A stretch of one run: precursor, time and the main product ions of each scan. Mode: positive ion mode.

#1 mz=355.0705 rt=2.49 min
79.055 / 4
86.098 / 4
89.061 / 4
90.978 / 6
91.058 / 100
93.038 / 3
95.017 / 5
95.087 / 4
101.061 / 4
117.074 / 3
119.087 / 3
123.026 / 3
133.087 / 3
251.123 / 3
268.984 / 12
269.985 / 3
272.915 / 3
283.176 / 3
285.009 / 58
286.015 / 16
287.009 / 5
303.023 / 4
308.904 / 6
314.879 / 5
335.346 / 3
355.070 / 47

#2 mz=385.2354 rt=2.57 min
84.082 / 5
86.098 / 3
87.045 / 5
89.061 / 4
95.087 / 3
101.061 / 3
105.072 / 2
110.073 / 5
120.082 / 3
129.104 / 3
140.070 / 4
144.104 / 3
183.105 / 3
242.140 / 2
274.251 / 2
287.126 / 5
289.968 / 2
385.234 / 100

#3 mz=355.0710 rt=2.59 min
84.082 / 3
86.098 / 3
89.061 / 18
90.978 / 4
91.058 / 100
95.017 / 3
95.050 / 3
110.073 / 3
131.072 / 3
133.087 / 12
144.103 / 5
177.114 / 5
192.138 / 2
213.165 / 3
268.980 / 6
285.009 / 49
286.015 / 17
303.023 / 6
304.023 / 3
308.905 / 13
312.287 / 3
314.879 / 3
355.071 / 52

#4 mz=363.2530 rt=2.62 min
86.098 / 3
89.061 / 3
95.086 / 2
99.118 / 3
107.086 / 3
120.081 / 23
121.066 / 3
133.087 / 3
135.082 / 2
149.023 / 100
150.029 / 9
151.040 / 7
151.113 / 2
161.061 / 4
163.077 / 2
194.005 / 2
211.047 / 5
219.152 / 8
233.167 / 3
263.130 / 2
265.163 / 3
273.858 / 2
283.172 / 3
289.149 / 3
291.163 / 4
301.181 / 3
317.177 / 2
329.179 / 3
345.170 / 3
347.189 / 8

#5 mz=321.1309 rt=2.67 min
81.071 / 7
84.075 / 6
84.961 / 8
85.066 / 11
91.056 / 6
95.050 / 6
95.087 / 11
101.061 / 7
107.087 / 10
109.066 / 8
109.891 / 8
123.043 / 51
123.082 / 10
127.076 / 9
135.082 / 9
156.100 / 7
159.118 / 9
173.097 / 7
185.134 / 7
203.110 / 9
205.087 / 8
213.130 / 11
215.146 / 8
231.141 / 27
241.126 / 8
256.910 / 11
257.121 / 8
258.891 / 10
259.137 / 41
277.147 / 13
281.052 / 11
299.061 / 100
300.068 / 30
305.141 / 15
305.176 / 10

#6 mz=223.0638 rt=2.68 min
91.055 / 14
93.071 / 29
95.051 / 16
95.087 / 14
99.046 / 14
107.086 / 9
113.964 / 40
119.049 / 53
121.066 / 17
123.082 / 17
125.072 / 16
132.960 / 12
133.102 / 8
135.046 / 18
137.966 / 18
141.960 / 30
149.025 / 16
151.039 / 73
153.960 / 12
155.975 / 100
156.984 / 38
159.969 / 35
163.041 / 19
165.055 / 30
174.995 / 20
176.981 / 53
177.093 / 10
177.956 / 86
178.122 / 38
200.000 / 53
200.972 / 98
201.976 / 15
205.089 / 12
207.035 / 11
207.139 / 22
223.067 / 100

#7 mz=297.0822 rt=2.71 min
81.071 / 4
83.050 / 6
83.087 / 4
84.961 / 4
85.030 / 10
87.045 / 15
89.061 / 4
91.058 / 27
93.071 / 4
105.071 / 4
107.087 / 15
111.045 / 11
121.102 / 6
129.056 / 14
133.066 / 16
135.080 / 22
147.067 / 5
167.055 / 3
173.133 / 4
175.113 / 4
204.936 / 6
225.046 / 12
232.932 / 16
233.155 / 4
250.943 / 15
267.003 / 33
268.002 / 4
279.129 / 5
279.159 / 4
281.051 / 27
281.144 / 4
282.054 / 4
283.001 / 7
283.030 / 100
284.035 / 30
285.032 / 7

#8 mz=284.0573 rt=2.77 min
81.071 / 4
89.060 / 9
93.071 / 2
95.087 / 5
107.086 / 2
109.102 / 4
133.087 / 5
187.008 / 7
225.022 / 7
227.060 / 2
243.031 / 9
245.073 / 8
261.042 / 100
262.045 / 19
262.143 / 6
263.084 / 4
279.057 / 6

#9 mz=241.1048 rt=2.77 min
81.071 / 3
95.087 / 5
99.045 / 3
105.034 / 34
109.103 / 4
113.965 / 2
121.102 / 4
168.057 / 98
169.063 / 5
186.068 / 25
194.944 / 15
195.945 / 3
200.203 / 3
217.959 / 8
241.104 / 100

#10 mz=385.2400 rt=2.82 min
81.071 / 5
87.045 / 6
105.071 / 4
105.101 / 4
107.087 / 13
109.066 / 4
109.102 / 4
111.045 / 5
121.103 / 6
122.097 / 4
133.103 / 4
135.081 / 4
136.041 / 3
138.093 / 5
145.103 / 6
147.068 / 4
147.081 / 5
147.119 / 4
167.109 / 4
199.151 / 4
209.120 / 13
211.113 / 4
241.199 / 12
251.179 / 45
252.186 / 5
269.195 / 23
275.168 / 19
287.130 / 5
287.200 / 26
288.209 / 5
297.185 / 33
298.192 / 4
315.201 / 36
316.201 / 4
333.212 / 13
385.236 / 100

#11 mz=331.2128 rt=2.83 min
86.098 / 3
91.055 / 1
95.087 / 2
107.086 / 3
109.102 / 1
121.103 / 2
131.087 / 2
133.102 / 2
135.082 / 1
137.097 / 1
143.087 / 1
147.081 / 1
149.060 / 6
159.118 / 1
167.108 / 1
171.119 / 1
185.134 / 1
197.135 / 1
209.135 / 1
223.064 / 6
225.043 / 3
241.195 / 5
243.140 / 1
251.182 / 1
267.179 / 2
269.161 / 1
269.189 / 6
285.189 / 3
287.170 / 1
287.205 / 8
299.066 / 2
308.904 / 1
313.184 / 1
315.160 / 2
315.201 / 4
331.209 / 100

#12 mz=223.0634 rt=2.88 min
81.071 / 12
91.056 / 16
93.071 / 33
105.071 / 12
107.087 / 11
113.965 / 37
119.049 / 38
119.087 / 10
121.066 / 13
124.088 / 7
125.072 / 12
131.976 / 11
132.960 / 16
135.046 / 12
137.966 / 17
141.959 / 32
149.025 / 12
153.961 / 14
155.975 / 100
156.984 / 38
159.118 / 8
159.971 / 29
163.041 / 15
163.077 / 11
165.055 / 41
174.994 / 21
176.981 / 43
177.129 / 8
177.956 / 63
178.123 / 22
179.128 / 11
199.997 / 43
200.972 / 97
201.975 / 7
207.141 / 16
223.063 / 95

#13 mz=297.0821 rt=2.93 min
84.961 / 8
85.066 / 3
87.045 / 12
91.059 / 17
95.050 / 5
95.087 / 5
99.045 / 5
105.035 / 3
107.087 / 5
109.066 / 6
109.102 / 4
114.962 / 4
121.102 / 4
133.066 / 4
133.102 / 4
135.082 / 5
137.098 / 4
145.102 / 3
159.119 / 4
161.062 / 4
167.055 / 4
167.108 / 3
187.114 / 4
204.934 / 5
209.135 / 6
225.046 / 10
232.932 / 17
233.120 / 5
250.938 / 24
251.183 / 6
266.998 / 31
281.049 / 32
282.054 / 10
283.030 / 100
284.031 / 30
285.033 / 11

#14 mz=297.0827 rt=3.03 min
81.071 / 11
84.961 / 8
87.045 / 13
89.061 / 6
91.059 / 20
95.087 / 5
99.046 / 5
107.087 / 5
114.963 / 12
119.087 / 4
121.102 / 4
133.066 / 11
135.082 / 5
161.061 / 5
189.009 / 13
195.123 / 6
219.014 / 4
225.046 / 7
227.039 / 4
232.929 / 20
237.025 / 18
250.943 / 18
251.182 / 5
255.031 / 33
256.038 / 13
257.069 / 53
266.999 / 26
268.003 / 5
273.042 / 88
274.045 / 26
275.047 / 16
275.084 / 29
281.056 / 27
283.030 / 100
284.030 / 26
285.033 / 14

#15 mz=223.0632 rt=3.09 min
79.056 / 11
81.071 / 12
93.071 / 25
95.087 / 15
107.087 / 13
109.066 / 10
113.964 / 42
119.049 / 42
121.066 / 16
121.103 / 15
123.082 / 11
124.088 / 12
125.073 / 14
131.976 / 14
135.046 / 13
137.966 / 17
141.959 / 31
149.025 / 16
153.961 / 10
155.975 / 100
156.983 / 37
159.948 / 14
159.971 / 46
163.041 / 12
165.055 / 27
174.993 / 19
176.983 / 33
177.956 / 78
178.125 / 26
199.997 / 40
200.972 / 94
201.977 / 14
205.089 / 20
205.126 / 13
207.141 / 11
223.067 / 70

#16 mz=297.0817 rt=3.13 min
81.071 / 7
83.050 / 5
83.087 / 6
84.961 / 15
87.045 / 16
89.061 / 4
91.058 / 23
93.071 / 4
95.087 / 5
97.066 / 4
105.071 / 5
107.087 / 12
109.102 / 4
114.963 / 6
119.087 / 5
123.082 / 4
127.077 / 4
133.066 / 4
133.102 / 4
195.121 / 5
205.125 / 17
209.134 / 4
225.047 / 13
232.928 / 27
250.938 / 28
251.109 / 12
251.184 / 12
261.153 / 4
266.999 / 24
271.060 / 25
279.162 / 5
281.050 / 28
282.055 / 4
283.030 / 100
284.031 / 30
285.030 / 5

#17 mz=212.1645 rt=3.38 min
79.056 / 8
81.070 / 26
83.086 / 42
85.066 / 6
86.061 / 7
88.076 / 22
91.055 / 11
93.070 / 29
95.086 / 23
97.065 / 15
97.103 / 10
100.077 / 7
107.086 / 27
109.101 / 23
111.082 / 18
114.093 / 9
119.087 / 7
121.101 / 32
125.098 / 7
133.103 / 9
135.118 / 10
137.096 / 23
149.132 / 66
149.942 / 17
150.138 / 8
153.093 / 9
159.119 / 11
166.159 / 72
167.143 / 25
167.162 / 12
177.127 / 14
184.172 / 13
194.157 / 8
195.138 / 24
196.079 / 7
212.168 / 100

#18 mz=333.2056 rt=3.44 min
81.070 / 16
93.071 / 11
95.086 / 29
105.071 / 10
107.086 / 13
109.101 / 24
119.086 / 13
121.066 / 22
123.082 / 11
133.103 / 11
145.101 / 15
147.082 / 11
147.119 / 12
149.096 / 13
159.117 / 12
171.117 / 12
185.135 / 11
211.148 / 18
225.167 / 12
227.179 / 24
229.158 / 22
245.190 / 51
246.193 / 15
247.169 / 100
251.180 / 16
269.190 / 83
270.193 / 24
271.209 / 14
273.185 / 20
275.168 / 10
287.205 / 30
289.184 / 11
293.180 / 22
297.189 / 10
315.162 / 10
315.194 / 44

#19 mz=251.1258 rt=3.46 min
81.071 / 4
84.961 / 2
85.066 / 4
93.071 / 3
95.087 / 5
97.102 / 2
101.061 / 2
104.108 / 3
105.071 / 6
107.087 / 4
109.103 / 4
117.056 / 2
119.087 / 3
121.103 / 3
123.045 / 2
123.081 / 2
133.102 / 2
141.056 / 2
145.102 / 2
147.082 / 2
149.097 / 2
159.118 / 3
175.113 / 2
189.129 / 2
196.063 / 2
197.120 / 6
197.133 / 2
200.921 / 2
215.146 / 2
218.931 / 2
224.095 / 5
228.917 / 5
229.077 / 3
233.156 / 6
247.089 / 4
251.129 / 100

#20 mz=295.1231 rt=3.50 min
81.071 / 1
83.087 / 2
84.961 / 1
91.059 / 1
93.071 / 1
95.050 / 1
95.087 / 2
107.087 / 1
109.103 / 1
111.082 / 1
119.087 / 1
121.103 / 1
123.082 / 1
133.103 / 1
175.099 / 1
203.109 / 1
209.133 / 2
213.115 / 1
221.121 / 2
225.044 / 1
232.928 / 3
248.173 / 2
250.943 / 2
251.179 / 3
267.003 / 1
281.056 / 3
283.002 / 1
283.030 / 6
293.112 / 1
295.123 / 100

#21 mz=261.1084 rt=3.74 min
81.071 / 22
84.961 / 11
86.061 / 21
88.077 / 10
93.071 / 12
95.087 / 22
105.071 / 10
107.087 / 11
109.102 / 14
119.087 / 21
120.081 / 50
121.102 / 10
133.103 / 9
135.082 / 9
135.118 / 7
145.103 / 10
147.118 / 8
149.025 / 23
161.098 / 9
189.057 / 7
189.093 / 32
197.135 / 33
199.151 / 25
214.220 / 71
215.146 / 28
215.181 / 9
217.159 / 55
237.911 / 8
238.934 / 31
243.104 / 7
243.140 / 7
243.178 / 9
245.095 / 11
245.117 / 100
245.156 / 11
256.944 / 29

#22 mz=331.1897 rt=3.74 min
81.070 / 11
95.087 / 13
105.071 / 8
107.087 / 13
109.102 / 11
119.087 / 7
121.103 / 10
133.103 / 8
145.103 / 8
147.080 / 18
149.060 / 14
149.098 / 8
159.117 / 9
161.098 / 7
173.099 / 8
197.136 / 8
203.106 / 14
211.111 / 26
212.119 / 7
213.128 / 8
227.144 / 11
241.195 / 8
245.154 / 13
251.179 / 10
267.174 / 100
268.177 / 23
269.190 / 37
285.185 / 22
287.200 / 26
291.159 / 8
295.169 / 10
297.190 / 15
311.149 / 15
313.179 / 66
314.184 / 19
315.201 / 22

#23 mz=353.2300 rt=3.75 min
81.071 / 2
91.058 / 8
95.017 / 1
95.087 / 2
97.066 / 1
105.071 / 1
107.087 / 2
109.103 / 2
121.103 / 2
124.088 / 2
133.103 / 2
136.063 / 2
140.070 / 1
147.118 / 1
148.089 / 2
149.098 / 1
151.114 / 1
159.118 / 1
161.134 / 1
171.118 / 2
173.134 / 1
177.129 / 1
230.140 / 11
231.146 / 2
268.983 / 2
271.210 / 1
285.010 / 6
289.184 / 1
289.219 / 1
307.194 / 1
308.905 / 3
317.180 / 1
317.216 / 2
321.081 / 2
335.226 / 2
353.230 / 100

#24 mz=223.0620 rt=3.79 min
81.071 / 14
91.056 / 9
93.071 / 22
95.087 / 17
105.071 / 6
107.087 / 11
109.103 / 14
113.965 / 29
119.050 / 21
121.066 / 13
121.103 / 12
124.089 / 14
125.072 / 23
131.976 / 11
132.961 / 11
133.102 / 6
137.966 / 16
141.959 / 28
147.119 / 11
149.025 / 10
153.961 / 9
155.975 / 97
156.984 / 35
159.948 / 10
159.971 / 30
163.113 / 9
163.150 / 6
165.055 / 30
174.994 / 23
176.981 / 37
177.956 / 60
178.125 / 17
199.997 / 36
200.972 / 100
201.976 / 15
207.141 / 11

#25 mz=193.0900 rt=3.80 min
91.055 / 2
119.049 / 8
135.044 / 12
138.066 / 2
147.044 / 100
148.047 / 13
165.055 / 7

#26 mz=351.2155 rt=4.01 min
81.071 / 11
93.070 / 9
95.086 / 12
105.070 / 9
107.087 / 14
109.101 / 15
119.087 / 9
121.103 / 9
133.101 / 12
137.096 / 9
143.086 / 10
145.103 / 10
147.119 / 12
157.101 / 8
159.117 / 19
171.116 / 13
173.132 / 29
197.135 / 11
199.148 / 32
201.127 / 14
217.159 / 31
230.140 / 21
241.195 / 9
245.153 / 11
253.195 / 9
259.205 / 33
269.190 / 51
270.198 / 14
271.209 / 9
287.200 / 69
288.204 / 17
305.211 / 15
315.195 / 18
317.216 / 9
333.206 / 23
351.214 / 100

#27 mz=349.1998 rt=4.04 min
95.086 / 38
105.071 / 30
107.086 / 54
109.101 / 49
119.086 / 28
121.101 / 35
135.080 / 35
145.103 / 26
151.075 / 63
159.117 / 30
167.107 / 31
171.117 / 31
173.135 / 37
197.132 / 41
199.148 / 49
215.143 / 66
217.159 / 66
224.098 / 27
233.153 / 63
239.179 / 38
241.195 / 32
257.194 / 49
259.209 / 32
261.148 / 38
267.175 / 27
269.190 / 65
279.158 / 35
280.120 / 35
285.185 / 100
286.189 / 28
287.200 / 96
303.195 / 84
313.179 / 30
315.195 / 41
331.189 / 78
333.206 / 50

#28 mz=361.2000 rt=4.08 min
81.071 / 5
93.071 / 2
95.050 / 2
95.087 / 5
107.087 / 5
109.066 / 3
109.103 / 4
119.087 / 3
121.103 / 5
125.097 / 1
133.103 / 5
135.118 / 2
145.102 / 2
147.045 / 1
147.118 / 2
149.025 / 6
149.098 / 2
159.118 / 3
161.135 / 1
163.077 / 3
165.130 / 2
167.109 / 2
171.118 / 2
173.135 / 1
209.048 / 17
210.052 / 4
271.172 / 2
289.183 / 2
293.147 / 6
297.155 / 1
299.169 / 5
317.180 / 2
343.193 / 2
345.175 / 3
345.210 / 2
361.204 / 100

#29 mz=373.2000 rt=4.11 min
81.071 / 4
91.058 / 8
93.055 / 1
93.071 / 2
95.050 / 1
95.087 / 4
97.102 / 1
105.071 / 4
107.087 / 3
109.066 / 2
109.102 / 2
114.056 / 1
119.087 / 3
121.103 / 4
123.082 / 1
131.085 / 1
133.102 / 2
135.118 / 3
145.102 / 1
147.081 / 1
147.118 / 1
149.097 / 2
151.114 / 2
159.118 / 2
161.098 / 1
173.097 / 1
173.135 / 1
287.012 / 4
311.199 / 1
314.271 / 1
355.194 / 5
355.227 / 2
356.196 / 1
357.072 / 2
357.210 / 4
373.198 / 100

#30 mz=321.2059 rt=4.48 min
81.070 / 20
93.070 / 18
95.086 / 33
99.081 / 16
107.087 / 24
109.101 / 17
113.096 / 23
119.086 / 24
121.101 / 28
133.102 / 20
135.119 / 16
145.101 / 19
147.119 / 26
149.096 / 24
159.117 / 17
161.135 / 16
167.109 / 19
171.117 / 28
173.133 / 33
177.130 / 13
187.148 / 23
188.152 / 38
189.127 / 45
199.148 / 13
256.218 / 22
257.190 / 60
258.193 / 17
259.205 / 23
274.224 / 16
275.200 / 100
276.204 / 23
285.189 / 19
287.206 / 13
299.061 / 32
303.200 / 43
321.210 / 64

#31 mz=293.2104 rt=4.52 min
79.055 / 39
81.070 / 65
83.086 / 27
85.066 / 20
91.055 / 29
93.070 / 43
95.050 / 26
95.087 / 49
99.082 / 25
105.071 / 28
107.051 / 26
107.086 / 57
109.103 / 35
119.087 / 37
121.103 / 44
125.096 / 21
131.086 / 24
133.101 / 48
135.117 / 30
137.098 / 29
145.103 / 24
147.117 / 35
149.096 / 42
149.132 / 27
151.112 / 57
159.117 / 27
161.096 / 33
171.117 / 20
173.135 / 20
175.114 / 21
177.127 / 58
221.117 / 33
247.169 / 29
275.200 / 100
276.209 / 22
277.216 / 62

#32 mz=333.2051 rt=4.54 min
81.070 / 15
93.071 / 10
95.087 / 20
105.070 / 7
107.086 / 16
109.101 / 18
119.086 / 9
121.101 / 19
123.117 / 8
133.101 / 12
135.117 / 11
145.103 / 14
147.117 / 12
149.098 / 10
151.112 / 8
159.119 / 10
163.112 / 14
167.109 / 8
173.135 / 9
199.148 / 9
243.210 / 8
251.179 / 8
253.199 / 12
269.190 / 26
270.193 / 9
271.205 / 34
279.232 / 12
287.200 / 36
288.203 / 10
289.220 / 13
299.206 / 10
310.676 / 7
315.195 / 32
316.198 / 7
317.210 / 19
333.204 / 100

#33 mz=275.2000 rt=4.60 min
81.070 / 74
88.077 / 36
93.070 / 76
95.086 / 94
97.066 / 37
105.071 / 73
107.049 / 66
107.087 / 76
109.066 / 55
109.101 / 65
119.087 / 63
121.065 / 47
121.101 / 98
123.082 / 57
131.085 / 44
133.066 / 60
133.101 / 86
135.082 / 39
135.117 / 65
145.103 / 61
147.080 / 100
147.117 / 69
149.098 / 43
149.135 / 42
157.101 / 38
159.119 / 82
161.133 / 40
163.111 / 45
173.135 / 85
177.130 / 43
213.164 / 44
229.159 / 98
229.198 / 54
231.174 / 86
235.173 / 37
257.194 / 92

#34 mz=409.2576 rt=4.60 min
81.071 / 4
83.050 / 2
83.087 / 2
93.071 / 2
95.087 / 6
105.071 / 4
107.051 / 4
107.087 / 4
109.103 / 6
119.087 / 4
121.103 / 4
123.045 / 4
123.118 / 2
131.087 / 2
133.066 / 2
133.103 / 5
135.082 / 2
147.118 / 4
149.134 / 2
159.119 / 4
161.134 / 2
165.093 / 2
187.150 / 3
189.093 / 2
191.108 / 2
197.135 / 2
203.109 / 6
205.125 / 2
210.188 / 3
245.121 / 4
269.138 / 2
271.100 / 2
295.100 / 2
299.167 / 2
313.113 / 4
409.256 / 100

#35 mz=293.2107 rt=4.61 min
79.055 / 36
81.070 / 75
83.086 / 44
86.007 / 26
91.055 / 25
93.070 / 49
95.050 / 26
95.086 / 65
105.070 / 33
107.049 / 49
107.086 / 38
109.101 / 40
119.086 / 37
121.101 / 54
123.117 / 26
131.087 / 27
133.101 / 45
135.117 / 37
137.096 / 32
145.101 / 31
147.117 / 33
149.134 / 30
151.112 / 36
159.117 / 37
161.096 / 27
163.111 / 63
177.130 / 32
208.016 / 64
221.120 / 44
229.195 / 42
247.169 / 30
257.190 / 26
275.200 / 100
277.220 / 35
279.076 / 49
293.215 / 85

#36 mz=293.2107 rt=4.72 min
79.055 / 31
81.070 / 69
83.086 / 28
85.065 / 24
93.070 / 43
95.050 / 28
95.086 / 68
97.066 / 20
99.082 / 26
105.070 / 33
107.086 / 38
109.102 / 42
119.086 / 33
121.101 / 40
123.081 / 19
125.096 / 21
133.103 / 33
135.117 / 32
137.096 / 100
145.101 / 23
147.117 / 31
149.132 / 20
151.112 / 33
159.117 / 27
161.098 / 19
161.135 / 22
163.112 / 27
173.132 / 22
177.127 / 19
221.121 / 30
229.159 / 24
247.169 / 35
259.206 / 23
275.205 / 48
277.221 / 66
293.215 / 71

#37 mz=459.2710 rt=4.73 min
81.070 / 4
93.070 / 4
95.086 / 5
97.065 / 2
105.070 / 2
107.086 / 4
109.101 / 4
119.086 / 2
120.966 / 4
121.101 / 4
123.117 / 2
131.085 / 2
133.101 / 4
135.117 / 3
145.101 / 3
147.044 / 2
149.096 / 3
149.132 / 2
157.101 / 2
159.042 / 10
164.008 / 3
173.132 / 2
203.031 / 94
204.035 / 10
279.229 / 6
297.242 / 4
417.203 / 5
459.271 / 100

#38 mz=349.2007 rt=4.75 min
81.070 / 15
95.086 / 16
105.070 / 11
107.087 / 21
109.102 / 25
119.086 / 12
121.101 / 17
133.101 / 19
135.117 / 13
137.096 / 12
138.067 / 13
147.117 / 13
151.076 / 11
159.117 / 16
167.109 / 14
171.117 / 25
173.132 / 16
217.122 / 11
239.179 / 13
241.199 / 11
257.190 / 100
258.198 / 24
259.209 / 17
267.174 / 14
269.190 / 14
285.185 / 45
286.189 / 11
287.200 / 26
303.195 / 31
305.211 / 15
313.185 / 12
315.195 / 13
331.190 / 41
332.195 / 15
333.206 / 32
349.204 / 63

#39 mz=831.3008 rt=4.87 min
83.050 / 2
95.050 / 2
95.087 / 2
105.071 / 4
107.087 / 4
109.066 / 2
109.102 / 2
119.087 / 2
120.082 / 2
121.102 / 3
125.097 / 2
133.103 / 4
143.002 / 3
149.097 / 2
161.012 / 9
171.118 / 4
179.024 / 2
229.038 / 13
247.049 / 25
265.064 / 4
297.070 / 6
315.075 / 22
316.083 / 2
333.086 / 10
383.111 / 6
401.113 / 8
437.201 / 5
469.143 / 9
487.150 / 17
488.163 / 5
555.182 / 9
573.189 / 12
574.194 / 3
641.232 / 4
745.277 / 2
831.303 / 100

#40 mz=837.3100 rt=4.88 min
93.071 / 8
95.051 / 8
95.087 / 8
107.087 / 11
119.087 / 8
131.008 / 32
133.103 / 8
135.082 / 9
149.019 / 42
149.098 / 8
155.072 / 10
159.118 / 6
195.064 / 6
217.045 / 100
218.051 / 9
235.055 / 55
281.104 / 16
303.081 / 80
304.084 / 13
321.092 / 55
335.223 / 7
367.145 / 10
389.118 / 54
407.129 / 38
437.199 / 7
475.154 / 29
476.166 / 8
493.165 / 40
494.176 / 12
523.310 / 8
525.327 / 10
561.191 / 18
579.202 / 22
580.217 / 10
647.245 / 12
837.315 / 20

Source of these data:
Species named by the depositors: Homo sapiens
Acquired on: Q Exactive
Preparation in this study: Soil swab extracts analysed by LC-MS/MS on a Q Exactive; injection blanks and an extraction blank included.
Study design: Soil collected beneath the left hip of two human corpses in a forensic decomposition study was sampled at multiple time points after placement. The design follows soil metabolite changes over days of decomposition, including before and after rupture.
Treatment: corpse decomposition
Setting: pine forest
Material: soil beneath corpse left hip
Health: pre rupture
Time: 0 days since placement
Data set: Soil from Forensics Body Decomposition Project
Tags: Corpse, Swab, Decomposition
